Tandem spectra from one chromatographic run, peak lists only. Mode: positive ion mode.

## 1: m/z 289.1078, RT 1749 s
175.0759:68 183.0810:77 187.0753:152 197.0965:50 199.0760:126 201.0912:999 211.0755:175 225.0912:220 227.0702:276 227.1061:141 229.0862:682 243.1017:136 245.1174:148 253.0859:99 271.0966:277 289.1069:231

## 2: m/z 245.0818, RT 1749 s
70.0658:56 88.0970:57 171.0809:336 181.0648:207 199.0755:999 217.0861:641 227.0698:540 245.0806:963

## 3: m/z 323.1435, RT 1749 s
69.0344:348 86.0608:999 170.0642:96 199.0768:224 227.0705:461 238.0906:78 245.0815:81 277.0725:151 289.0291:87 295.0811:72

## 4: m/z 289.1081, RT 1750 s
175.0757:102 187.0754:180 199.0755:121 201.0912:999 203.0715:54 211.0752:144 225.0914:185 227.0704:247 227.1062:107 229.0862:627 243.1022:132 245.1174:143 253.0867:109 271.0964:275 289.1071:237

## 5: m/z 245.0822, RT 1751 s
85.0287:50 86.8938:47 171.0811:212 181.0658:113 185.0603:208 199.0756:999 217.0864:410 227.0703:625 245.0808:782

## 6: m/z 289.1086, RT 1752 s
175.0759:142 183.0812:79 187.0756:203 197.0975:46 199.0757:147 201.0911:999 211.0757:221 225.0912:186 227.0704:334 227.1058:200 229.0860:796 243.1010:149 245.1182:121 253.0869:119 271.0968:281 289.1075:307

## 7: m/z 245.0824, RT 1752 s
120.0812:55 160.0523:54 171.0812:198 181.0654:153 185.0602:82 199.0757:999 217.0876:178 227.0704:586 245.0809:523

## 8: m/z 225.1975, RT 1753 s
57.0710:103 57.0737:20 71.0865:45 83.0862:27 85.1025:33 100.1129:294 143.1184:41 176.1067:24 225.1963:999

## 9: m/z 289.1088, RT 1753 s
175.0761:152 183.0802:42 187.0754:229 199.0773:46 201.0911:999 211.0757:141 225.0905:221 227.0707:335 227.1074:108 229.0860:761 243.1009:131 245.1181:147 253.0860:53 271.0967:256 289.1078:274

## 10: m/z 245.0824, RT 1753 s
171.0806:160 181.0653:143 185.0600:180 199.0755:999 217.0867:56 227.0703:425 245.0806:275

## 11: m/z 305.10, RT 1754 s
181.0654:102 185.0605:95 199.0756:999 209.0613:42 227.0703:975 245.0811:339

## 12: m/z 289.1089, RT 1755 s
63.0730:43 87.0161:52 175.0756:110 183.0802:54 187.0753:102 199.0759:74 201.0912:999 211.0752:111 225.0921:219 227.0711:301 227.1066:83 229.0858:760 243.1022:216 245.0803:61 245.1170:218 253.0861:66 271.0967:231 289.1079:274

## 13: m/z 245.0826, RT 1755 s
171.0809:116 181.0655:109 185.0599:240 199.0756:999 227.0704:487 245.0807:247

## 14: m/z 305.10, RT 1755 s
181.0654:71 185.0602:182 199.0757:999 227.0704:936 245.0808:308

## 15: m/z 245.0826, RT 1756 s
171.0809:90 181.0651:127 185.0600:220 199.0757:999 227.0701:442 245.0807:210

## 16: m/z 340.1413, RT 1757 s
185.0602:117 197.1287:47 199.0752:440 227.0703:999 243.1342:165 245.0810:744

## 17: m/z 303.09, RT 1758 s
187.0757:149 215.0704:999 261.0754:523

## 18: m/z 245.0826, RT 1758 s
171.0809:100 181.0648:155 185.0598:232 199.0756:999 227.0704:509 245.0810:180

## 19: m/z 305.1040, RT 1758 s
181.0646:83 185.0598:152 199.0756:999 209.0603:41 227.0704:971 245.0810:324

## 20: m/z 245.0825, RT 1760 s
160.0523:46 171.0806:68 181.0650:153 185.0602:233 199.0756:999 209.0598:49 227.0705:469 245.0809:171

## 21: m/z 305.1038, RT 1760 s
181.0650:82 185.0596:169 199.0755:999 209.0604:52 227.0704:923 245.0811:431

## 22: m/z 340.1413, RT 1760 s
185.0603:113 197.1278:133 199.0756:424 227.0704:999 243.1336:147 245.0809:679

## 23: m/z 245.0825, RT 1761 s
171.0798:90 181.0652:120 185.0598:234 199.0756:999 209.0605:49 227.0704:513 245.0813:199

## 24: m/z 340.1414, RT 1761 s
185.0603:114 197.1285:215 199.0756:500 227.0703:999 243.1344:233 245.0812:686

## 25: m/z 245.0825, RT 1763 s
171.0805:114 181.0647:167 185.0600:242 199.0756:999 227.0705:600 245.0810:193

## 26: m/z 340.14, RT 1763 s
185.0599:157 197.1283:221 199.0757:399 227.0703:999 243.1342:315 245.0810:713

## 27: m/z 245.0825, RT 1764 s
171.0807:98 181.0651:157 185.0596:166 199.0756:999 227.0704:464 245.0812:171

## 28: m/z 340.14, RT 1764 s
185.0601:121 197.1279:212 199.0759:424 227.0704:999 243.1345:299 245.0815:603

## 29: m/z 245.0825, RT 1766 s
171.0809:101 181.0640:227 185.0597:208 199.0757:999 227.0708:509 245.0810:140

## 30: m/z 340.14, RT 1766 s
169.1336:47 185.0604:68 197.1279:280 199.0756:246 227.0702:999 241.2183:46 243.1346:367 245.0812:565

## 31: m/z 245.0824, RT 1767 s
119.0134:41 171.0817:43 181.0650:77 185.0603:205 199.0756:999 209.0607:47 227.0703:479 245.0807:157

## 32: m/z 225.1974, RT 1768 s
57.0712:163 71.0867:127 85.1022:70 86.0975:51 94.0299:57 100.1126:343 102.0293:25 143.1183:33 178.1478:35 180.0152:27 225.1964:999

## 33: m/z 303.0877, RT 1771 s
187.0755:132 215.0704:999 243.0653:71 261.0759:619

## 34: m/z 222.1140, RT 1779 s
176.1067:247 204.1022:999 222.1124:324

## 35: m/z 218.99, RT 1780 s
154.9419:193 172.9525:999 190.9635:421 195.9680:42

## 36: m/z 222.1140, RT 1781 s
176.1068:191 204.1022:999 222.1126:279

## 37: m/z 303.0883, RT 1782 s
187.0761:67 215.0705:999 257.0923:151 261.0765:759 285.1226:47

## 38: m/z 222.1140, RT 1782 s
134.0604:45 176.1069:240 204.1021:999 222.1122:244

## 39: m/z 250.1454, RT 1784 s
74.0409:58 95.0500:309 136.0761:572 137.0838:245 138.0918:129 148.9536:62 164.1078:84 172.0763:97 176.1428:69 182.0640:261 190.1234:86 203.9391:97 204.1382:999 226.9538:102 232.0478:72 232.1333:781 233.0866:132 250.1436:404

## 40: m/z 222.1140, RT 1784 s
134.0606:46 138.0552:88 176.1078:168 194.1174:46 204.1021:999 222.1130:280

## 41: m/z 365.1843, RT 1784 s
86.0976:71 137.0354:162 205.0981:141 222.1240:999 223.1089:57

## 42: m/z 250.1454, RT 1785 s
95.0499:299 115.9094:62 136.0760:644 137.0837:240 138.0916:257 172.0758:121 176.1442:68 182.0633:298 187.0996:86 190.1229:80 203.9390:56 204.1387:999 214.1237:63 226.9549:100 232.1333:926 233.0871:217 250.1441:405

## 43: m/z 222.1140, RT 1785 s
134.0606:48 138.0551:45 176.1074:171 194.1178:47 204.1021:999 222.1126:333

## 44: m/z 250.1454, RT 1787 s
69.0345:41 95.0503:276 136.0760:654 137.0838:280 138.0918:269 164.0711:46 164.1085:76 165.0625:42 172.0760:69 182.0645:243 187.1002:171 190.1238:65 203.9394:62 204.1384:999 226.9558:92 232.1332:946 233.0891:169 250.1445:427

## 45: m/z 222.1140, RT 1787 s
138.0549:51 148.1128:58 176.1068:159 194.1181:56 204.1022:999 222.1126:284

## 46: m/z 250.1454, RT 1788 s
69.0346:61 95.0497:274 136.0760:683 137.0836:308 138.0917:93 151.0701:42 164.1070:47 172.0762:189 182.0634:332 187.0996:68 203.9389:76 204.1384:999 226.9548:156 232.1331:906 233.0880:202 250.1438:362

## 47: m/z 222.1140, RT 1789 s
82.0659:51 110.0607:69 134.0611:43 138.0556:166 148.1126:54 176.1080:178 194.1182:187 204.1022:999 222.1134:305

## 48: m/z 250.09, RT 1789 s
95.0500:247 136.0760:706 137.0837:240 138.0916:201 164.1068:56 165.0610:57 172.0765:82 176.1440:80 182.0640:235 186.0919:42 187.0990:56 190.1236:85 203.9383:144 204.1387:999 226.9551:188 232.1334:891 233.0874:160 250.0893:280

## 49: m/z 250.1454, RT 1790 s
95.0499:269 136.0757:650 137.0844:244 138.0922:199 164.1077:78 165.0630:47 172.0767:150 176.1442:59 182.0639:316 187.1004:191 190.1236:173 204.1387:964 208.9435:48 226.9560:91 232.1333:999 233.0887:239 250.1436:372

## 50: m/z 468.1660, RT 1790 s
69.0344:57 76.0224:140 86.0609:999 118.0327:285 144.0480:45 146.0273:135 152.0531:188 204.0703:61 237.1065:157

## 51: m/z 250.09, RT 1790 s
69.0349:54 84.0824:51 95.0499:335 136.0760:654 137.0838:344 138.0911:300 164.0703:49 164.1071:64 172.0767:194 176.1444:54 182.0644:198 190.1231:176 203.9402:94 204.1385:999 226.9556:74 232.1335:879 233.0882:162 250.0905:320

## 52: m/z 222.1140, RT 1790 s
82.0659:55 110.0607:59 113.0602:79 125.1022:51 134.0607:58 135.9035:47 138.0557:288 148.1129:56 176.1077:265 191.0307:51 194.1171:320 204.1019:999 222.1128:184

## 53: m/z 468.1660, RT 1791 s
69.0344:47 76.0225:81 86.0608:999 118.0324:367 144.0489:52 146.0270:85 152.0535:280 162.0582:48 186.0580:54 220.0792:87 237.1068:233 262.2973:43 378.7154:42

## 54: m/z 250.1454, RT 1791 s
69.0348:65 84.0818:58 95.0505:300 136.0760:652 137.0844:262 138.0921:182 164.1082:91 172.0766:198 176.1436:76 182.0646:323 187.0996:93 203.9400:54 204.1387:999 218.0638:50 226.9557:211 232.1331:850 233.0886:228 250.1441:417

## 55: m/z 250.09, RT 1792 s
71.8953:50 79.0505:60 84.0815:63 95.0500:234 136.0760:631 137.0837:234 138.0917:178 165.0612:61 172.0765:93 176.1435:61 182.0643:191 190.1238:51 203.9395:100 204.1385:999 208.9445:94 226.9547:82 232.1331:820 250.0905:209

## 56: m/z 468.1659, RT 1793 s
69.0345:72 76.0224:77 86.0609:999 118.0328:320 144.0480:77 146.0272:169 152.0535:271 186.0585:49 220.0795:49 237.1060:191 274.0459:41

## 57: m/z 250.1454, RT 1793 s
95.0502:105 136.0762:672 137.0841:355 138.0919:244 172.0762:95 176.1437:80 182.0640:256 203.9387:113 204.1382:999 226.9550:140 232.1328:919 233.0880:128 250.1440:436

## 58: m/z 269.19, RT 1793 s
57.0708:176 142.9193:183 233.1652:966 251.1763:999

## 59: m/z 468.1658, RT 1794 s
57.9354:47 67.9003:57 67.9533:55 76.0224:74 86.0608:999 91.0508:52 118.0330:260 146.0289:85 152.0531:278 237.1064:123

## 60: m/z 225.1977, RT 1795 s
57.0710:124 71.0865:49 85.1022:36 100.1127:294 108.9268:31 143.1185:55 201.1207:29 225.1960:999

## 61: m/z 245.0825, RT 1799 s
81.0642:65 185.0604:109 199.0758:999 227.0705:413

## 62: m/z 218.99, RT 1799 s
67.0123:41 91.9657:47 105.0450:41 119.0009:44 136.9320:64 154.9420:198 172.9523:999 190.9634:730

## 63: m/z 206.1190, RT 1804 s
69.0345:668 116.0534:106 120.0813:150 188.1072:316 206.1181:999

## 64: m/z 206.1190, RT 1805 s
69.0345:792 116.0536:49 120.0815:137 188.1074:426 206.1178:999

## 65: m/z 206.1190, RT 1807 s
69.0345:616 116.0532:49 120.0815:101 149.9978:27 188.1073:290 206.1180:999

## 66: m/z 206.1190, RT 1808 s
69.0345:749 86.0610:32 91.0984:33 120.0816:56 185.8693:32 188.1068:337 191.0244:30 206.1178:999

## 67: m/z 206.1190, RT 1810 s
69.0345:835 116.0532:68 120.0813:70 170.8639:37 188.1074:335 206.1177:999

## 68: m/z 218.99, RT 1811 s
85.8642:43 152.9081:46 154.9419:243 172.9527:999 190.9634:749

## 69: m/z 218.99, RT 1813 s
136.9311:77 154.9422:203 172.9527:999 190.9634:742 195.9688:50

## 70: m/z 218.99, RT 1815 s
91.7331:47 96.5428:50 154.9420:170 170.3431:47 172.9526:999 183.5329:40 190.9631:581

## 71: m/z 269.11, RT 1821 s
138.0190:161 206.0815:660 224.0917:999 252.0867:878

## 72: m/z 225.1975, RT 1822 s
57.0709:137 71.0865:121 83.0861:27 85.1022:46 100.1128:260 143.1175:45 158.9768:28 160.9868:52 225.1964:999

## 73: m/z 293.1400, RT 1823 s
111.0086:103 121.1020:149 145.1013:40 163.1116:44 181.0502:213 191.1067:95 209.1169:304 227.1281:999 233.1189:41 251.1280:231 293.1382:184

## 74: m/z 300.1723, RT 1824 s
161.1745:50 173.0089:54 224.0562:105 234.1427:54 241.1338:645 300.1707:999

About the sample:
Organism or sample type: Streptomyces coelicolor
Mass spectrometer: Diones UltiMate 3000
Preparation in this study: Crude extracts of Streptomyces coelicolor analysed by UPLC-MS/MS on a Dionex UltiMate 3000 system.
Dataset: Streptomyces data August 2019
